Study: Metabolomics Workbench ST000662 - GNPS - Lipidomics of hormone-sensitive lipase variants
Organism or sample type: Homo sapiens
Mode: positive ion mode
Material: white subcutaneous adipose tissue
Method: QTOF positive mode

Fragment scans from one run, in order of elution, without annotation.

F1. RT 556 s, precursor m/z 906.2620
5-20%: m/z 355.0713, 578.5248, 579.5275, 605.4771, 632.4986, 633.5052, 871.7332, 889.7433
20-100%: m/z 429.0899, 906.2623

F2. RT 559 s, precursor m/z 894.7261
5-20%: m/z 575.5042, 576.5084, 577.5138, 578.5237, 579.5266, 602.5239, 603.5281, 877.7780
20-100%: m/z 859.7679, 894.7271

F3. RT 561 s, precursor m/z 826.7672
0-5%: m/z 505.4268
5-20%: m/z 522.5259, 531.4401, 544.5112, 546.5261, 548.5384, 564.5350, 809.6657
20-100%: m/z 808.7546, 826.7619

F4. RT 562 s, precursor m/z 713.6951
5-20%: m/z 412.3506, 552.5073
20-100%: m/z 439.3783, 440.3822, 467.4095, 468.4132, 495.4408, 496.4443, 523.4722, 524.4757

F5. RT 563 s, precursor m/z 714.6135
20-100%: m/z 439.3792, 440.3834, 441.3867, 467.4105, 468.4146, 469.4179, 496.4460, 497.4488, 524.4771, 525.4803

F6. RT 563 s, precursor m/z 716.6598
5-20%: m/z 441.3864, 442.3878, 469.4164, 470.4205, 497.4486, 498.4533, 499.4537, 525.4807, 526.4824
20-100%: m/z 716.6593

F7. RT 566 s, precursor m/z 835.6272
0-5%: m/z 547.4738, 578.5211
5-20%: m/z 548.4751, 579.4955, 603.5369, 604.5392, 818.7039
20-100%: m/z 575.5043, 576.5088, 835.6293

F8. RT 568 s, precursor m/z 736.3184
5-20%: m/z 437.3646, 591.4948, 701.5790
20-100%: m/z 439.3771, 463.3821, 463.4516, 491.4116, 519.4426, 547.4749, 575.5096

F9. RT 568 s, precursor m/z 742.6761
5-20%: m/z 442.3887, 467.4030, 468.4066, 469.4099, 496.4364, 497.4424, 523.4634, 524.4687, 525.4724
20-100%: m/z 742.6727

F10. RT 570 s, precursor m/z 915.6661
5-20%: m/z 601.5190, 614.4865, 617.5167, 880.7487
20-100%: m/z 602.5225, 604.5404, 615.4996, 616.5032, 618.5186, 898.7596

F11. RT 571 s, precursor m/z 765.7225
20-100%: m/z 466.3980, 467.4095, 468.4123, 491.4098, 492.4132, 519.4412, 520.4445, 547.4727, 548.4754, 576.5066

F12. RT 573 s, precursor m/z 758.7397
0-5%: m/z 236.2366, 280.2647, 530.4291, 756.2241, 756.3180
5-20%: m/z 184.0734, 474.4677
20-100%: m/z 264.2683, 502.4987, 758.7383

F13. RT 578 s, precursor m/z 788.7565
0-5%: m/z 211.2075, 491.4127, 524.5037, 532.5104
5-20%: m/z 184.0729, 506.4915
20-100%: m/z 467.4095, 495.4405, 523.4731, 788.7493

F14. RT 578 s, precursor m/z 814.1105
20-100%: m/z 467.4087, 517.4281, 519.4365, 521.4568, 541.4303, 575.5073, 597.4927, 599.4966, 797.6677, 799.6796

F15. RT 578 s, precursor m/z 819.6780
20-100%: m/z 519.4359, 520.4426, 521.4502, 522.4559, 523.4641, 524.4672, 546.4566, 601.5119, 602.5154, 802.6938

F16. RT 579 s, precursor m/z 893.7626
5-20%: m/z 574.4930, 592.5044, 598.4935
20-100%: m/z 577.5212, 578.5246, 593.5165, 594.5195, 619.5318, 620.5352, 876.7667

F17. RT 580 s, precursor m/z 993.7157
5-20%: m/z 116.9692
20-100%: m/z 195.0366, 993.7141

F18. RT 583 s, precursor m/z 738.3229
5-20%: m/z 495.4366, 523.4724, 577.5167, 721.6431
20-100%: m/z 439.3804, 465.3934, 467.4087, 493.4244, 521.4573, 549.4869

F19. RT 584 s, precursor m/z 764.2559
5-20%: m/z 521.4519, 577.5223
20-100%: m/z 465.3936, 467.4111, 491.4118, 493.4253, 519.4418, 547.4734, 575.5037, 579.5345

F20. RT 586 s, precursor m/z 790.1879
20-100%: m/z 491.4091, 493.4266, 495.4395, 517.4280, 519.4409, 523.4744, 545.4573, 547.4730, 573.4878, 575.5027

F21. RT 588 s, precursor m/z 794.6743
20-100%: m/z 495.4385, 496.4455, 497.4483, 519.4421, 520.4459, 521.4492, 548.4774, 549.4803, 576.5085, 577.5115

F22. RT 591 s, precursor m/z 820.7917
20-100%: m/z 520.4461, 521.4517, 522.4604, 523.4645, 546.4614, 547.4650, 574.4929, 575.4963, 602.5241, 603.5273

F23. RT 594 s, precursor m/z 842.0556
20-100%: m/z 495.4416, 521.4541, 523.4731, 545.4548, 547.4755, 569.4586, 575.5048, 597.4882, 812.6878, 825.6991

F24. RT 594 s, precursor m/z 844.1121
5-20%: m/z 575.5032, 601.5188, 809.7037
20-100%: m/z 545.4570, 547.4719, 549.4879, 571.4728, 573.4879, 599.5037, 827.7143

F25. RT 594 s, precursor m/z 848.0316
20-100%: m/z 547.4663, 548.4734, 549.4800, 550.4849, 551.4943, 574.4865, 576.4993, 601.5109, 602.5142, 830.7246

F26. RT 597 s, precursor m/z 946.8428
5-20%: m/z 619.5258, 645.5438
20-100%: m/z 599.5032, 623.5024, 625.5185, 647.5032, 647.5603, 649.5190, 651.5342, 929.7589

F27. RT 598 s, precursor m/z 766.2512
5-20%: m/z 551.4969, 625.5138, 706.1971
20-100%: m/z 467.4075, 493.4243, 495.4408, 521.4561, 523.4737, 549.4871, 577.5221

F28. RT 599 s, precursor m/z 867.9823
5-20%: m/z 261.2191, 575.5062, 579.5269, 580.5331, 835.7248, 864.9812
20-100%: m/z 523.4725, 597.4940, 599.5015, 853.7283

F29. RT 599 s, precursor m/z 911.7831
5-20%: m/z 59.0642, 573.4889, 575.5032, 597.4872, 623.5032, 625.5221, 879.7421
20-100%: m/z 599.5019, 601.5169, 911.7822

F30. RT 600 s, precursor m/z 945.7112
0-5%: m/z 672.5043
5-20%: m/z 599.5059, 600.5107, 618.5164, 623.5086, 624.5042, 917.7105, 928.7557
20-100%: m/z 195.0359, 945.7236

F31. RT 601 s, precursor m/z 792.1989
5-20%: m/z 263.2422, 549.4861, 577.5219, 603.5314
20-100%: m/z 493.4221, 495.4421, 519.4429, 521.4564, 547.4711, 575.5058

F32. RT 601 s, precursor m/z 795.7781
20-100%: m/z 495.4418, 496.4448, 521.4568, 522.4605, 523.4713, 524.4758, 549.4883, 550.4915, 577.5192, 578.5228

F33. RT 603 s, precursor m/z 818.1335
5-20%: m/z 783.6806
20-100%: m/z 519.4421, 521.4596, 523.4717, 545.4581, 547.4725, 573.4935, 575.5104, 601.5177, 801.7037

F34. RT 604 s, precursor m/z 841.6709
0-5%: m/z 236.2372, 264.2689, 584.5765, 599.5006, 823.7230
5-20%: m/z 262.2532, 263.2568, 585.5772, 825.6946
20-100%: m/z 841.6710

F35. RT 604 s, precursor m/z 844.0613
20-100%: m/z 263.2581, 523.4734, 545.4555, 547.4722, 549.4880, 571.4714, 573.4880, 577.5155, 599.5058, 827.7153

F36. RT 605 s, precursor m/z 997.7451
5-20%: m/z 116.9683, 927.7466
20-100%: m/z 195.0362, 997.7381

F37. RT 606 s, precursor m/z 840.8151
0-5%: m/z 236.2384, 264.2693, 558.5585, 584.4655, 829.7223, 838.1872
5-20%: m/z 584.5752, 612.6047
20-100%: m/z 262.2533, 840.8180

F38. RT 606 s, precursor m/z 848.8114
20-100%: m/z 548.4767, 549.4820, 550.4914, 551.4949, 574.4921, 575.4961, 576.5073, 577.5104, 602.5231, 603.5271

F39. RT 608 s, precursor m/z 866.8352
0-5%: m/z 264.2696, 509.4542, 535.4723, 549.4894, 563.5001, 586.5941
5-20%: m/z 262.2530, 584.5786, 612.6088
20-100%: m/z 866.8312

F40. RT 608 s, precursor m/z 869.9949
20-100%: m/z 262.2557, 523.4737, 571.4782, 573.4907, 575.5088, 584.5793, 597.4963, 599.5065, 625.5197, 866.7321

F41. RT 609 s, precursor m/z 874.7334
20-100%: m/z 574.4915, 575.4979, 576.5053, 577.5090, 578.5221, 579.5254, 599.5039, 600.5068, 601.5096, 857.7505

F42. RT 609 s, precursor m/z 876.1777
20-100%: m/z 575.4976, 576.5047, 577.5107, 578.5164, 579.5223, 600.5058, 601.5099, 602.5155, 603.5249, 858.7571

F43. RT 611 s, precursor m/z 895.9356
5-20%: m/z 525.4636, 543.4745, 597.4843, 601.5220, 603.5352, 623.5026, 879.7440
20-100%: m/z 551.5047, 599.5039, 881.7509

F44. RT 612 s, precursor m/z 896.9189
5-20%: m/z 311.2372, 313.2737, 549.4871, 577.5187, 597.4877, 599.5037
20-100%: m/z 551.5040, 575.5038, 623.5042, 879.7452

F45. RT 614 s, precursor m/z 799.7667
5-20%: m/z 496.4413, 497.4468, 498.4513, 523.4729
20-100%: m/z 524.4749, 525.4797, 526.4807, 552.5075, 553.5105, 554.5153

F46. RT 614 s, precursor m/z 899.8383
20-100%: m/z 577.5190, 578.5219, 599.5030, 600.5063, 601.5187, 602.5211, 604.5374, 625.5191, 626.5225, 882.7631

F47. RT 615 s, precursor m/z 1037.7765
5-20%: m/z 625.5144, 627.5276, 629.5456, 875.8065
20-100%: m/z 195.0362, 879.7422, 1037.7666

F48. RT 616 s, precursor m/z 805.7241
0-5%: m/z 548.4694, 548.4827
5-20%: m/z 521.4510, 551.5050, 605.5440
20-100%: m/z 523.4716, 549.4874, 577.5195, 805.7263

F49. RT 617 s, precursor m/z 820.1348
0-5%: m/z 263.2350
5-20%: m/z 537.4855, 564.5099, 603.5374
20-100%: m/z 521.4570, 523.4704, 547.4730, 549.4935, 575.5043, 577.5168

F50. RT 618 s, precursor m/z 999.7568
0-5%: m/z 116.9690
5-20%: m/z 653.5497, 982.6993
20-100%: m/z 195.0361, 601.5192, 603.5322, 651.5370, 999.7578

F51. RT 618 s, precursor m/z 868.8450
0-5%: m/z 264.2700, 392.3916, 584.5760, 586.5909, 746.7302, 866.0759, 866.1182
5-20%: m/z 262.2529, 612.6067
20-100%: m/z 868.8483

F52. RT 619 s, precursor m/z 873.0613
5-20%: m/z 551.5052, 601.5187
20-100%: m/z 573.4883, 575.5049, 577.5190, 599.5046, 855.7441

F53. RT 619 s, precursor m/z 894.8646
0-5%: m/z 263.2363, 265.2519, 313.2745
5-20%: m/z 262.2538, 575.4993, 577.5145, 601.5149, 603.5298, 612.6095
20-100%: m/z 894.8648

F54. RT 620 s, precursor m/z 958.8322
5-20%: m/z 100.1138, 575.5057, 577.5208, 578.5093, 602.5296, 603.5352, 857.7621
20-100%: m/z 102.0928, 102.1293, 601.5192

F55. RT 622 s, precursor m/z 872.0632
5-20%: m/z 573.4836
20-100%: m/z 563.5009, 565.5168, 575.5029, 577.5177, 589.5171, 591.5352, 599.5010, 601.5182, 603.5334

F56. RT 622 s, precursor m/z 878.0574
5-20%: m/z 575.5019
20-100%: m/z 576.5069, 577.5111, 578.5166, 579.5255, 580.5287, 602.5225, 603.5260, 604.5295, 860.7686

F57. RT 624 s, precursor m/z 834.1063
20-100%: m/z 535.4697, 535.4964, 536.5104, 549.4894, 551.5046, 561.4846, 561.5305, 562.5272, 575.4974, 588.5454

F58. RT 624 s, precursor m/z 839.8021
20-100%: m/z 537.4873, 538.4899, 539.4949, 540.4964, 563.5035, 565.5117, 566.5137, 577.5186, 579.5265, 580.5303

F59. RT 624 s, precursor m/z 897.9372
5-20%: m/z 265.2536, 599.5025, 600.5065, 617.5504
20-100%: m/z 575.5027, 589.5173, 591.5331, 601.5181, 603.5343, 615.5325

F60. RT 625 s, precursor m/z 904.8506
5-20%: m/z 601.5120, 630.5480, 631.5502
20-100%: m/z 602.5184, 603.5256, 604.5310, 605.5370, 606.5460, 607.5486, 887.7900

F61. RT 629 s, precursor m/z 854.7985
5-20%: m/z 551.4976, 552.4995, 553.5098, 554.5132, 555.5142, 578.5208
20-100%: m/z 579.5255, 580.5291, 581.5317, 854.7997

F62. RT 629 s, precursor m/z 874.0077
5-20%: m/z 573.4935
20-100%: m/z 574.4941, 575.5057, 576.5069, 577.5212, 599.5052, 600.5085, 601.5225, 855.7400, 856.7498

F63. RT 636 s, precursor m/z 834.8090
20-100%: m/z 535.5090, 537.5240, 549.4881, 561.5249, 563.5407, 575.5037, 576.5066, 577.5103, 589.5551, 817.7662

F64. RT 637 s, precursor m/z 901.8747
5-20%: m/z 577.5165, 591.5298, 600.5049, 605.5487, 617.5466
20-100%: m/z 601.5192, 602.5228, 603.5345, 604.5388, 884.7777

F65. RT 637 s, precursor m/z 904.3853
0-5%: m/z 630.5527, 631.5576
5-20%: m/z 601.5187, 887.7972
20-100%: m/z 602.5226, 603.5300, 604.5372, 605.5411, 606.5535, 607.5562

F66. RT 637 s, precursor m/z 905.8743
5-20%: m/z 631.5583, 632.5621, 888.8011
20-100%: m/z 602.5231, 603.5284, 604.5351, 605.5411, 606.5458, 607.5572, 608.5606

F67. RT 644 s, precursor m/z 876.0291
5-20%: m/z 604.5385, 858.7700
20-100%: m/z 575.5032, 576.5072, 577.5196, 578.5235, 601.5183, 602.5239, 603.5328

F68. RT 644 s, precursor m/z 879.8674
0-5%: m/z 552.5076, 608.5672, 877.0287
5-20%: m/z 862.7948
20-100%: m/z 577.5185, 578.5221, 579.5333, 580.5368, 605.5500, 606.5539

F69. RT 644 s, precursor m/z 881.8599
5-20%: m/z 577.5186, 605.5505
20-100%: m/z 578.5230, 579.5284, 580.5340, 581.5421, 582.5449, 606.5544, 607.5584, 608.5622

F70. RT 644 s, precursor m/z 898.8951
5-20%: m/z 264.2685, 577.5186, 603.5367, 614.6237, 627.5349
20-100%: m/z 599.5026, 601.5183, 881.7625, 883.7714, 898.8937

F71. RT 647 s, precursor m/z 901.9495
5-20%: m/z 600.5057
20-100%: m/z 601.5179, 602.5216, 603.5333, 604.5371, 884.7789

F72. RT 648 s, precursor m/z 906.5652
5-20%: m/z 608.5706, 609.5707, 632.5697, 633.5748, 889.8137
20-100%: m/z 603.5350, 604.5378, 605.5428, 606.5526, 607.5563

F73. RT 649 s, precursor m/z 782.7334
0-5%: m/z 526.4984, 537.5115
5-20%: m/z 262.2555, 264.2704, 500.4816, 502.5005, 509.4589, 523.4720, 537.4841
20-100%: m/z 782.7339

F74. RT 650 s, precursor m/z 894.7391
20-100%: m/z 579.5280, 591.5351, 592.5391, 593.5439, 594.5544, 595.5575, 606.5546, 607.5583, 620.5705, 621.5740

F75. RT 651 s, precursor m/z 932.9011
20-100%: m/z 602.5231, 603.5316, 604.5389, 605.5427, 630.5549, 631.5624, 632.5701, 633.5751, 634.5866, 635.5903

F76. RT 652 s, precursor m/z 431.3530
5-20%: m/z 163.1119, 164.1152, 167.0704, 403.3506
20-100%: m/z 116.9683, 165.0911, 166.0945, 167.0962, 195.0359, 237.0831

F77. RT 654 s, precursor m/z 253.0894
0-5%: m/z 114.9539, 152.9894
5-20%: m/z 134.9793, 253.0896
20-100%: m/z 59.0647, 116.9691, 195.0367

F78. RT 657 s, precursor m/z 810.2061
5-20%: m/z 537.4876
20-100%: m/z 616.1757, 810.2057

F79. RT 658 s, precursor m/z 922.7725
5-20%: m/z 577.5169, 589.4813, 615.4971, 620.5682, 621.5713, 623.5838, 635.5841, 747.6110, 871.7388
20-100%: m/z 922.7721

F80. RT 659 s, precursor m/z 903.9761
5-20%: m/z 601.5196, 605.5499, 886.7941
20-100%: m/z 602.5233, 603.5356, 604.5389, 606.5535

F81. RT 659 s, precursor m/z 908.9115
0-5%: m/z 577.5208
5-20%: m/z 578.5240, 634.5867
20-100%: m/z 579.5307, 605.5522, 606.5551, 607.5588, 608.5706, 609.5734, 635.5923

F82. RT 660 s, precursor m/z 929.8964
20-100%: m/z 601.5181, 602.5230, 604.5399, 627.5339, 629.5516, 630.5552, 631.5690, 632.5722, 911.8015, 912.8038

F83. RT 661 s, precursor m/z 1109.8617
0-5%: m/z 681.6333, 953.7958
5-20%: m/z 116.9695, 853.7203
20-100%: m/z 195.0367, 1109.8584

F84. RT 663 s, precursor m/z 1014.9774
0-5%: m/z 504.5140, 522.5260, 750.7331, 776.7503, 778.7665
5-20%: m/z 732.7226, 760.7572, 786.7711
20-100%: m/z 758.7397, 1014.9777

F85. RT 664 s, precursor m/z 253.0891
0-5%: m/z 114.9530
5-20%: m/z 134.9792, 253.0906
20-100%: m/z 59.0648, 116.9692, 195.0373

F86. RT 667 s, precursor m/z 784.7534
0-5%: m/z 262.2532, 280.2624, 500.4809, 504.5108, 528.5174
5-20%: m/z 264.2691, 502.4989
20-100%: m/z 784.7554

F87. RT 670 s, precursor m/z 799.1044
5-20%: m/z 587.0633, 799.1044
20-100%: m/z 217.0185, 411.0473, 605.0753

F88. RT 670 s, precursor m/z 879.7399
0-5%: m/z 592.5740, 604.5389, 862.8090
20-100%: m/z 577.5194, 578.5234, 579.5321, 580.5369, 605.5487, 606.5540, 879.7460

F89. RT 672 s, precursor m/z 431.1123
0-5%: m/z 167.0968
5-20%: m/z 165.0903, 166.0944, 167.0704, 431.1117
20-100%: m/z 116.9682, 195.0362, 237.0833

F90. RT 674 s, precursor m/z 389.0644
5-20%: m/z 134.9798, 371.0563, 389.0665
20-100%: m/z 116.9696, 195.0376

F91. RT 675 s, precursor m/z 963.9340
20-100%: m/z 577.5102, 604.5396, 605.5428, 606.5461, 662.6156, 663.6202, 664.6252, 665.6348, 666.6374, 690.6404

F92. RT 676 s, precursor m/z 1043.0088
0-5%: m/z 504.5147, 522.5245, 758.7412, 778.7658, 788.7846
5-20%: m/z 804.7809
20-100%: m/z 760.7551, 786.7709, 1043.0110

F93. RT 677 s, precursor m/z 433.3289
20-100%: m/z 71.0881, 85.1030, 141.1657, 149.0234, 195.0370, 237.0849, 238.0864, 238.9997, 239.0901, 275.1654

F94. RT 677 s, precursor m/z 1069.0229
0-5%: m/z 504.5164, 522.5245, 788.7869
5-20%: m/z 784.7554, 804.7809, 812.7854
20-100%: m/z 786.7708, 1069.0260

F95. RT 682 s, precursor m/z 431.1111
5-20%: m/z 116.9692, 165.0914, 166.0946, 167.0708, 431.1134
20-100%: m/z 195.0366, 237.0841

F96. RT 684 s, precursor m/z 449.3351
5-20%: m/z 116.9665, 195.0378, 212.9577, 254.9968, 255.0103, 255.1736, 407.2310, 431.3580
20-100%: m/z 59.0649, 449.3388

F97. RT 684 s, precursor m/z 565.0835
5-20%: m/z 310.9963, 329.0079, 565.0814
20-100%: m/z 195.0363, 371.0549

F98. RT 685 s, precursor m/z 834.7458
0-5%: m/z 547.4689
5-20%: m/z 535.4736, 549.4868, 561.4879, 563.5031, 575.5029, 577.5206, 589.5179
20-100%: m/z 537.4879, 834.7557

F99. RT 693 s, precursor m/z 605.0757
5-20%: m/z 605.0762
20-100%: m/z 217.0183, 411.0477

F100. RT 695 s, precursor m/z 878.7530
0-5%: m/z 861.7853
5-20%: m/z 603.5350
20-100%: m/z 577.5190, 578.5225, 579.5301, 604.5379, 605.5474

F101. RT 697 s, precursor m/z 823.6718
5-20%: m/z 551.5031, 552.5071
20-100%: m/z 523.4727, 524.4764, 549.4886, 550.4925, 577.5204, 578.5236

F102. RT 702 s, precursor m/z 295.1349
5-20%: m/z 134.9789
20-100%: m/z 116.9688, 195.0365, 237.0839

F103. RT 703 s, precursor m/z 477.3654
0-5%: m/z 133.0879, 417.1613, 432.3585
5-20%: m/z 394.2063, 417.3371, 460.2763
20-100%: m/z 59.0640, 195.0352, 477.3674

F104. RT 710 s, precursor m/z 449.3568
0-5%: m/z 149.0214, 254.9992
5-20%: m/z 195.0353
20-100%: m/z 59.0640, 449.3542

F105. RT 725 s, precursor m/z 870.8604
0-5%: m/z 549.4887
5-20%: m/z 264.2690, 571.4731, 599.5042, 614.6238
20-100%: m/z 573.4883, 575.5040, 597.4885, 853.7291, 870.8627

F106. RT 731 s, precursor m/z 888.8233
0-5%: m/z 587.5059
5-20%: m/z 59.0642, 575.5049, 615.5345, 871.7731
20-100%: m/z 589.5197, 591.5349, 601.5195, 603.5348, 830.7164

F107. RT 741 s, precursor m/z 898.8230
5-20%: m/z 577.5187, 603.5339, 625.5190
20-100%: m/z 599.5037, 601.5192, 881.7593

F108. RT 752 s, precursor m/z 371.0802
0-5%: m/z 129.0556, 134.9787
5-20%: m/z 184.8560, 268.9502, 310.9972, 353.0443, 355.0714
20-100%: m/z 116.9683, 195.0362, 329.0078

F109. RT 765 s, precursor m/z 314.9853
5-20%: m/z 120.9823, 227.0247, 256.9630
20-100%: m/z 148.9879, 154.8534, 212.9064, 232.9918, 254.9743, 284.9648, 314.9860

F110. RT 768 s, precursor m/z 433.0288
5-20%: m/z 116.9683, 149.0229, 217.0186, 237.0835, 238.0864, 239.0883, 345.0576
20-100%: m/z 195.0359, 239.0002, 433.0296

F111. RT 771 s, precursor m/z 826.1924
0-5%: m/z 614.1616, 616.1766
20-100%: m/z 632.1730, 826.2025

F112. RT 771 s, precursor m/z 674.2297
0-5%: m/z 557.1636
20-100%: m/z 614.1826, 616.1771, 674.2294

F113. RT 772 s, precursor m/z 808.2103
5-20%: m/z 616.1760
20-100%: m/z 614.1814, 808.2102

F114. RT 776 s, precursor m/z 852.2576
0-5%: m/z 552.5083
5-20%: m/z 578.5234, 579.5255
20-100%: m/z 616.1775, 852.2546

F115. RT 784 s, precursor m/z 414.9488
0-5%: m/z 214.9541, 313.9219
5-20%: m/z 59.0616, 195.0387, 234.8889, 294.9128, 332.9305, 336.9770
20-100%: m/z 256.9643, 414.9530

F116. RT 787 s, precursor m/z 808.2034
5-20%: m/z 616.1758
20-100%: m/z 614.1804, 808.2101

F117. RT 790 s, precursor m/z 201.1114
5-20%: m/z 54.9894, 71.9540, 140.0025, 141.0048, 142.0862, 159.1133, 159.9708, 160.0358
20-100%: m/z 98.9767, 99.9799

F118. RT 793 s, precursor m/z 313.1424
5-20%: m/z 59.0640, 118.0872, 119.0903, 271.1253, 271.9407, 296.2306
20-100%: m/z 91.0558, 149.0234, 205.0860, 313.1436

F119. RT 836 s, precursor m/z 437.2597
5-20%: m/z 234.8883, 272.9101, 316.9493, 316.9862, 332.9624
20-100%: m/z 59.0642, 195.0349, 256.9653, 332.9324, 437.2599
